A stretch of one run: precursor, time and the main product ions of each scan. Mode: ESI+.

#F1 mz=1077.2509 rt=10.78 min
81.0284 16
87.0432 72
115.0717 15
186.1256 23
241.1050 15
337.1078 29
389.2442 17
445.2845 18
563.8813 14
621.1697 16
679.4550 30
795.5205 18
795.5620 34
796.5411 18
868.5783 15
871.2753 18
902.0892 18
951.6570 17
969.6170 14
969.6660 19
1041.2449 14
1047.1862 21
1052.7323 45
1053.2117 26
1053.7483 28
1067.4277 15
1073.2448 65
1073.7397 31
1074.2656 173
1074.6495 16
1074.7606 56
1075.2618 96
1075.5900 22
1075.7220 427
1077.2471 999

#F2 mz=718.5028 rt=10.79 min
87.0426 592
99.0787 257
117.0896 508
124.0846 211
175.1318 234
228.8176 384
233.1712 384
244.1656 426
247.8284 238
258.1671 234
273.1963 215
331.2172 335
380.2476 260
389.2478 433
409.2654 563
429.2805 260
438.2818 608
438.7833 361
439.2963 309
445.2686 208
447.2904 716
467.3128 456
467.8054 303
505.3350 417
525.3462 286
553.3643 257
563.3731 286
583.4003 234
584.3913 225
621.4125 329
661.4451 218
679.4526 348
715.4846 615
715.8188 999
716.1506 286
716.4839 228

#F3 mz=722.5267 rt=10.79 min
81.0304 505
87.0428 644
99.0795 593
115.0744 569
117.0902 972
157.1215 415
186.1246 370
200.1199 400
233.1752 505
247.8312 590
267.1779 653
273.1846 463
305.8706 860
325.2197 734
337.1030 391
344.9023 551
380.2519 545
389.2624 520
409.2664 566
438.2860 800
447.2928 632
467.3073 999
496.3252 530
505.3358 448
525.3572 382
554.8805 457
563.3834 376
621.4207 578
679.4520 906
685.4391 921
718.1664 484

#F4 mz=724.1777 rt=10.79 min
87.0442 337
99.0796 363
101.0955 190
117.0895 376
175.1329 189
215.1415 201
233.1747 167
247.8273 236
267.1724 287
305.8740 296
325.2140 255
331.2244 204
364.2494 198
389.2511 198
438.2864 401
447.2889 195
467.3078 302
505.3301 260
525.3544 191
563.3778 251
621.4169 222
679.4510 340
685.4351 568
686.4324 172
724.1800 999

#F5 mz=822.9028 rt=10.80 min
87.0449 90
115.0753 43
117.0881 64
160.1402 43
203.1255 44
233.1744 48
244.1685 46
313.2030 61
365.1290 65
380.7440 44
438.2835 51
447.9756 47
505.3372 70
612.4105 55
622.4201 52
679.4775 44
685.4256 65
725.8254 56
726.2078 61
737.5010 47
765.6683 57
769.5203 53
795.5123 52
802.8860 159
803.2218 168
803.5587 96
819.2665 56
819.5458 44
819.8992 162
820.1967 92
820.2350 105
820.5694 277
820.9124 288
821.0535 93
821.2595 131
822.9037 999

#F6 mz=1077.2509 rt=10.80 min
87.0432 47
117.0908 48
157.1233 24
175.1341 14
337.1032 16
389.2500 18
449.3090 15
538.3533 15
545.3605 15
622.4199 16
679.4454 29
737.4909 22
739.5001 23
795.5203 16
795.5682 18
853.5938 22
855.5705 18
912.6243 20
913.6297 15
969.6454 21
1048.2095 15
1048.7277 18
1052.7457 14
1053.1958 22
1054.2181 16
1069.5021 14
1073.2369 44
1073.3063 23
1073.6703 18
1073.7417 43
1074.2635 89
1074.7731 165
1075.2679 114
1075.5397 16
1075.7214 260
1077.2477 999

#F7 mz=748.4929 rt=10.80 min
83.0603 52
206.1440 46
226.9485 70
247.1018 40
295.1938 43
365.1013 92
365.1407 188
379.1740 56
381.1171 53
416.2635 44
429.2514 42
434.0444 49
454.2925 47
599.8375 55
676.0134 46
712.9636 42
724.8030 144
725.1419 123
725.4939 888
725.8287 999
725.9575 43
726.1647 480
726.3448 52
726.4999 310
726.8408 106
744.4939 128
744.8039 103
744.8434 109
745.1785 138
745.2874 40
745.5107 171
745.5753 72
745.8297 123
746.6123 52
746.8569 116
746.9280 56

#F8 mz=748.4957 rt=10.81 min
87.0441 73
175.1326 117
215.0732 62
226.9534 68
306.8747 53
309.2388 88
337.1028 80
349.1986 90
365.1307 132
440.9643 55
615.5867 115
649.7817 60
663.4485 67
677.5862 53
702.0635 62
709.5961 53
714.2236 65
724.4743 57
724.8191 236
725.4982 794
725.8320 999
726.1657 518
726.5014 395
726.8297 158
726.8782 55
727.1761 88
744.4898 137
744.8310 175
745.1008 73
745.1597 155
745.4979 220
745.5668 142
745.8293 143
746.1932 88
746.8900 80
748.4879 143

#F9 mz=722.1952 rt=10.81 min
87.0415 493
101.0966 544
115.0779 390
117.0897 958
175.1313 401
186.1264 385
233.1740 385
267.1760 660
286.8575 403
363.9121 462
364.2505 352
389.2470 652
409.2654 588
438.2834 901
438.7898 552
445.2774 344
447.2880 670
467.3073 791
496.3326 506
505.3308 599
525.3469 498
525.8564 629
554.3688 437
563.3764 924
621.4186 891
679.4568 999
680.4598 596
685.4330 709
718.8399 365

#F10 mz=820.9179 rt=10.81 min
81.0305 327
87.0450 572
99.0805 394
101.0969 394
117.0936 283
157.1218 416
305.8750 266
316.2086 355
371.2343 450
383.2810 300
421.9586 327
496.3363 366
505.3412 305
525.3518 544
584.4139 272
597.3840 350
621.4305 372
679.4509 333
728.5215 289
737.4967 483
802.8807 483
803.5583 544
806.8779 366
815.2632 311
816.1033 261
816.6423 350
818.2367 333
820.9100 999

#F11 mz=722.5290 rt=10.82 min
81.0315 425
87.0435 390
99.0802 999
101.0960 448
117.0897 787
157.1212 467
175.1342 582
186.1240 439
215.1471 448
247.8311 612
267.1743 408
286.8580 469
305.8715 660
325.2190 472
363.9141 384
389.2477 431
409.2663 443
438.2856 460
438.7892 454
447.2936 602
467.3088 610
496.3292 566
505.3323 558
563.3762 621
583.3924 451
621.4153 473
679.4648 752
685.4437 516
718.5095 605

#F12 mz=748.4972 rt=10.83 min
87.0432 57
226.9507 48
240.1792 51
247.1324 54
307.2594 48
337.1002 54
349.1852 48
476.9607 50
594.3765 66
615.5715 72
619.3932 57
642.2167 62
670.9649 57
677.4083 48
687.5557 61
701.4645 50
724.8133 65
725.0950 51
725.4908 653
725.6392 66
725.8327 999
726.1640 794
726.5043 508
726.8295 101
727.0052 47
744.1504 58
744.4438 52
744.4862 161
744.5322 57
744.8325 110
745.1810 192
745.5018 131
746.1697 90
746.2923 61
746.5226 58
746.8580 68

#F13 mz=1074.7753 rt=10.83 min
99.0814 217
137.1102 90
157.1173 103
186.1966 135
203.1275 140
351.2662 98
447.3058 98
505.3297 174
563.3626 95
621.4135 159
679.4590 135
737.4897 148
795.5368 185
796.5404 169
853.5844 143
853.6309 127
854.5801 103
912.6139 116
969.6778 111
1009.6347 85
1010.6707 90
1027.7225 233
1028.7168 92
1069.5697 87
1070.7847 85
1071.2196 90
1071.7826 227
1073.2368 251
1074.7625 999

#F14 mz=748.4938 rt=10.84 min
101.0729 27
233.1674 38
261.1972 41
337.1041 40
389.2701 28
591.4674 35
615.5691 128
622.4631 27
724.7226 37
725.4218 34
725.4933 633
725.8300 999
725.9035 36
726.0317 27
726.0912 128
726.1682 442
726.2371 43
726.5042 303
726.7894 38
726.8305 128
727.1378 37
727.1755 53
730.1571 47
744.1608 50
744.5015 183
744.8329 109
745.1723 246
745.5003 183
745.8253 76
745.9598 27
746.0290 32
746.1677 55
746.2729 27
748.4904 105

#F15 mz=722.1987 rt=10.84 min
81.0314 537
99.0805 728
101.0952 389
117.0908 744
157.1226 580
175.1337 600
186.1235 532
215.1472 423
233.1744 596
244.1642 515
247.8310 630
325.2188 803
331.2112 441
380.2498 485
389.2511 999
409.2615 528
409.7678 391
437.2802 389
438.2927 522
438.7909 437
447.2903 784
467.3055 664
496.3346 500
505.3346 933
525.3510 542
563.3779 499
583.8807 431
621.4203 688
679.4587 889
718.8416 475

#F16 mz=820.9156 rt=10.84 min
87.0427 421
101.0974 258
186.1315 416
226.9482 459
306.8833 234
389.2632 268
438.2873 234
447.3046 277
452.7930 291
467.8022 229
481.2999 263
487.3315 311
496.3383 263
496.8331 349
525.3578 244
554.3715 373
583.9061 320
615.5909 334
670.4629 621
677.4424 287
737.4984 258
786.5355 287
802.8908 502
803.2131 521
803.5633 296
815.5696 234
817.0657 296
818.6354 263
818.8938 277
819.2532 402
820.9128 999

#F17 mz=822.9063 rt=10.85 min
87.0436 69
117.0940 51
175.1336 41
186.1255 25
226.9514 56
304.2243 29
447.2919 38
496.3285 36
525.3488 73
554.8647 29
612.9222 26
615.5797 27
641.4258 28
725.4903 41
725.8400 28
737.5027 45
738.5280 32
785.0500 29
795.5502 30
796.5552 29
802.8735 45
803.2184 49
803.5550 50
803.8933 27
818.9117 31
819.2354 34
819.5809 47
819.8586 29
819.9336 46
820.2500 65
820.5833 287
820.7405 42
820.9136 357
821.0546 27
821.2540 257
822.8996 999

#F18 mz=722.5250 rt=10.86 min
87.0442 363
99.0804 639
117.0931 550
175.1316 593
186.1247 662
233.1731 391
267.1739 504
273.1877 429
302.2087 342
305.8716 521
306.2072 343
325.2198 624
363.9159 360
364.2515 375
380.2560 411
389.2518 488
409.2682 531
409.7685 396
438.2887 550
447.2908 536
467.3097 754
467.8112 575
496.3247 416
505.3351 795
554.3746 498
563.3798 611
583.3973 427
621.4185 795
679.4568 999
685.4404 437

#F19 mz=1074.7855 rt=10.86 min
99.0796 184
117.0747 141
157.1011 346
233.1698 151
233.7307 137
268.9680 130
295.1960 188
389.2361 191
413.2962 144
447.2944 404
505.3337 451
563.3746 191
621.4151 188
679.4740 216
725.8514 195
737.5056 242
738.5358 260
739.5196 133
795.5419 209
853.5814 303
911.6328 184
912.6284 123
957.2658 119
969.6717 213
1001.2304 170
1010.8192 144
1027.7192 123
1053.7122 130
1054.0553 126
1072.2900 173
1072.8142 159
1073.2532 296
1074.7727 999

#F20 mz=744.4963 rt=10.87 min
81.0299 70
87.0435 198
115.0745 65
229.1387 67
258.1655 51
287.2050 51
287.6815 50
337.0611 42
337.1024 91
365.1340 71
395.0073 46
437.2775 43
678.4551 44
701.4808 70
721.3134 46
723.9911 49
725.1661 49
725.4943 945
725.8327 984
726.1640 599
726.5004 256
726.8254 58
740.6993 52
741.5042 130
741.9874 44
742.1881 50
742.5099 387
742.8463 173
744.4975 999

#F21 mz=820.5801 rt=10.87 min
87.0429 707
99.0795 747
101.0945 535
115.0756 696
117.0911 969
226.9554 575
389.2465 585
409.2608 615
438.2879 717
447.3028 666
467.3161 595
496.3300 575
525.8503 696
553.8804 555
563.3758 727
583.3947 585
583.9000 606
615.5848 535
670.4561 555
737.5049 717
795.5427 646
806.2267 575
806.5543 656
815.9003 535
816.5710 999
817.2745 545
817.6158 686
818.6121 676

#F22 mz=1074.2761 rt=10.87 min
81.0326 242
117.0882 150
157.1080 165
175.1336 94
186.1295 146
203.1252 85
331.2051 92
389.2524 103
398.2678 129
447.3226 85
506.3452 82
563.3698 141
621.4146 118
622.4235 94
679.3561 157
679.4562 247
719.5007 113
735.4847 101
737.5017 247
739.0087 92
795.5434 155
796.5559 92
847.7596 85
853.5965 169
855.5966 89
911.6306 129
913.6412 89
933.2083 87
968.3151 101
969.6668 129
972.3544 87
1027.6910 85
1040.5826 103
1071.7805 113
1074.2767 999

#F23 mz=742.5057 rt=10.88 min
87.0424 547
99.0954 198
117.0943 179
186.1192 174
189.0870 226
226.9511 189
233.1657 193
337.0998 193
365.1400 231
375.7936 179
401.2403 174
616.5817 198
671.6046 250
725.5081 999
725.8415 707
731.3515 198
738.7598 179
739.0110 452
739.2625 203
739.4908 198
739.8265 240
740.5109 221
740.8495 325

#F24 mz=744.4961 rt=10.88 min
81.0358 49
87.0434 145
117.0896 53
200.1041 43
200.9545 43
226.9517 100
229.1441 110
258.1614 53
365.1370 50
371.2438 44
408.7576 47
641.9781 45
661.4349 45
675.1273 50
677.4096 61
686.8269 59
725.2330 46
725.4958 967
725.8301 650
726.0603 42
726.1686 581
726.5040 254
726.5928 67
737.4998 47
740.5093 44
741.8553 50
741.9724 59
742.5073 108
742.8389 236
744.4935 999

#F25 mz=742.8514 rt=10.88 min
87.0437 326
197.1174 197
203.1250 197
287.1795 287
315.2259 279
337.0967 210
365.1328 180
394.2567 189
615.5837 210
707.4430 291
716.2130 167
725.4992 999
725.8269 738
726.1791 343
729.1689 236
737.5120 180
739.6978 193
739.8311 189
740.5829 279
740.8545 176

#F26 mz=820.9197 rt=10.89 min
87.0443 247
115.0748 240
117.0903 553
157.1226 218
175.1296 218
226.9507 273
247.8335 236
331.2180 221
337.1060 240
409.2625 369
438.2884 490
447.2985 361
467.8127 221
496.3279 372
497.3365 195
524.3373 328
554.3688 457
554.8788 361
612.9127 446
679.4553 332
725.8219 321
737.5118 229
795.5487 313
796.5338 225
803.2244 258
817.3593 288
818.5920 369
820.9193 999

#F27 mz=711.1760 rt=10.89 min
87.0445 122
99.0841 143
108.0852 117
117.0879 102
166.1304 146
175.1306 92
186.1213 106
215.1552 94
226.9528 68
233.1713 100
234.0595 63
235.1679 60
244.1718 63
253.8499 88
262.1962 91
264.1720 66
273.1918 78
279.1992 62
331.1946 65
337.1025 92
343.2487 74
365.1330 999
366.1386 526
367.1394 146
389.2499 60
397.1999 65
475.7505 66
484.8654 66
505.3425 102
545.3586 71
597.4091 62
679.4673 135
707.4504 65
707.4957 135
707.6413 68
709.4924 142

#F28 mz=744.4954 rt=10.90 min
87.0450 133
99.0797 39
115.0742 34
117.0800 32
164.9204 33
177.0691 34
226.9508 44
258.1652 62
285.8621 32
564.3756 40
694.9173 32
706.6138 32
724.2798 48
725.1509 39
725.4958 432
725.5958 43
725.8322 622
726.1673 252
726.4991 130
726.8335 96
741.4990 73
742.0028 52
742.5131 223
742.6017 37
742.8462 174
744.4978 999

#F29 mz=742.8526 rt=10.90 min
81.0317 132
87.0465 244
99.0781 191
117.0916 265
137.1092 132
200.1239 146
233.0799 139
287.1918 132
338.1108 143
343.7847 132
365.1318 167
445.2887 146
492.9294 150
533.3361 209
589.3605 139
634.4131 132
671.6120 150
691.1452 157
725.5010 957
725.8309 999
726.1646 289
726.5005 174
737.4954 153
739.4991 223
740.1645 171
741.1722 167

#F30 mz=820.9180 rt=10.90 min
99.0783 488
115.0764 488
117.0901 441
175.1313 969
325.2151 527
389.2529 527
409.2702 542
409.7800 527
447.2959 868
467.3093 511
496.8378 542
525.8538 666
583.3873 573
591.3768 395
611.4083 441
621.4076 658
641.4382 488
670.4703 449
679.4682 426
725.8281 449
726.5015 527
728.5207 426
795.5349 565
796.5648 457
802.8940 643
813.5914 387
817.5375 743
818.2791 480
818.5672 449
818.9332 697
819.0819 426
819.2662 581
820.9241 999

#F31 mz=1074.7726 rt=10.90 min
87.0425 184
99.0804 188
118.0900 254
157.1201 438
175.1332 180
331.2076 168
337.1073 307
447.2386 192
447.2949 156
505.3299 197
561.3699 168
563.3760 303
621.4152 770
679.4755 467
681.4607 156
725.4937 209
737.4973 495
738.5064 315
795.5415 479
796.5391 274
827.9217 156
853.5921 340
854.5892 324
911.6270 156
912.6417 250
913.6462 225
969.6749 365
970.6808 156
1053.2594 229
1069.4302 160
1074.7717 999

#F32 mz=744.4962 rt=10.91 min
87.0447 60
115.0761 31
117.0911 67
175.1352 30
203.1270 32
215.1460 27
229.1432 27
233.1725 23
258.1649 26
260.1914 23
373.2450 30
423.2618 25
589.3660 27
725.4307 33
725.4997 374
725.8359 382
726.1720 240
726.4963 92
726.8300 93
727.1741 23
741.4757 23
741.5145 30
741.6040 23
742.5138 136
742.8541 155
742.9868 57
744.4968 999

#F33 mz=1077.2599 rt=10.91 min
82.0751 10
117.0874 10
157.1024 14
186.1266 14
337.0972 14
389.2457 9
447.2953 18
505.3255 14
506.3376 9
563.3813 35
621.4136 16
679.4639 39
726.1754 11
737.4966 45
795.5487 16
796.5381 17
853.6021 28
854.6005 22
895.8804 9
905.1031 10
909.6542 14
911.6312 28
913.6426 10
970.6550 9
971.6593 9
1072.3540 10
1073.7252 10
1074.2704 99
1074.7852 104
1074.9374 15
1075.2848 60
1075.5509 14
1075.7371 31
1077.2521 999

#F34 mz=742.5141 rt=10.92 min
83.0596 198
87.0437 732
226.9477 230
229.1521 194
371.2388 230
381.2852 279
445.2766 247
530.3436 182
687.0472 198
725.1748 210
725.4946 999
725.8333 522
726.1669 162
739.0062 194
739.2250 206
739.2732 210
739.8188 166
740.8493 174
742.5175 384

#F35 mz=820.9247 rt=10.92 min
87.0434 133
99.0800 171
117.0917 145
233.1754 96
267.1539 108
371.2412 133
438.2822 96
496.8363 91
525.3567 217
525.8556 150
545.3666 107
563.3801 120
583.3949 107
612.4031 124
621.4147 162
679.4691 133
725.5053 127
737.5070 124
795.5474 230
796.5424 98
802.2128 101
812.9318 100
815.9219 98
817.4727 89
817.5608 100
820.9186 999

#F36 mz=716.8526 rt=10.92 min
81.0327 501
99.0785 461
117.0893 745
157.1193 378
175.1337 575
186.1235 561
247.8300 491
248.1670 374
267.1785 618
286.8578 739
302.2119 555
305.8675 328
325.2242 468
331.2112 498
342.2177 354
380.2473 999
389.2524 889
408.2533 294
409.7673 411
438.7930 845
447.2912 601
467.3119 849
467.8168 344
496.3298 655
496.8299 328
505.3352 611
525.3579 421
525.8557 324
554.3766 361
555.3734 317
583.3956 338
603.4116 414
612.4081 284
621.4239 491
661.4535 291
679.4568 645

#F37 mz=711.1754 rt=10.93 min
87.0442 89
99.0796 78
108.0855 174
115.0761 170
117.0918 111
157.1193 60
166.1260 172
186.1274 107
195.8036 149
205.0777 63
215.1460 129
236.1440 109
240.0031 69
271.7867 72
273.1890 127
330.2165 60
337.1056 214
349.2504 76
351.8952 67
365.1361 999
366.1364 473
367.1391 136
367.2072 98
388.3021 87
447.2256 60
447.2979 82
449.3480 62
456.3224 76
505.3323 114
550.7027 65
566.0502 62
569.3792 67
679.4665 160
707.5989 83
708.8301 80
709.4816 120

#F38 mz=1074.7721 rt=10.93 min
99.0790 102
117.0894 87
157.1199 87
158.9643 83
175.1330 83
233.1745 98
268.9945 81
328.1114 89
389.2591 124
447.2861 148
505.3379 231
621.4224 183
622.4348 275
679.4655 129
680.4447 83
737.4953 175
795.5414 301
802.0667 96
850.7668 92
853.5027 85
853.5906 216
854.5762 135
911.6259 242
912.6246 196
969.6652 286
970.6725 83
1027.6995 94
1028.7029 111
1071.7655 111
1072.2926 120
1074.7808 999

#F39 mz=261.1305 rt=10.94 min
90.9793 57
139.1359 32
218.1166 27
251.9205 47
261.1282 999

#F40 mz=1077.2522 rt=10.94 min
99.0796 13
117.0920 17
157.1191 15
206.1441 15
233.1745 11
273.1752 11
505.3418 21
563.3801 11
621.4102 29
622.4468 9
679.4681 20
737.5023 26
795.5415 32
796.5303 16
853.4977 10
853.5746 10
854.5894 19
911.6242 17
912.6223 15
914.6322 10
969.5968 12
969.6608 14
995.1867 13
1027.7225 14
1072.7997 16
1073.7109 16
1074.2614 63
1074.7002 12
1074.7711 138
1075.2698 68
1075.4536 10
1075.5439 14
1075.6570 10
1075.7178 29
1077.2496 999

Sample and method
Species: Homo sapiens
MS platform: maXis
Material: feces
Data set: Danone fermentation study
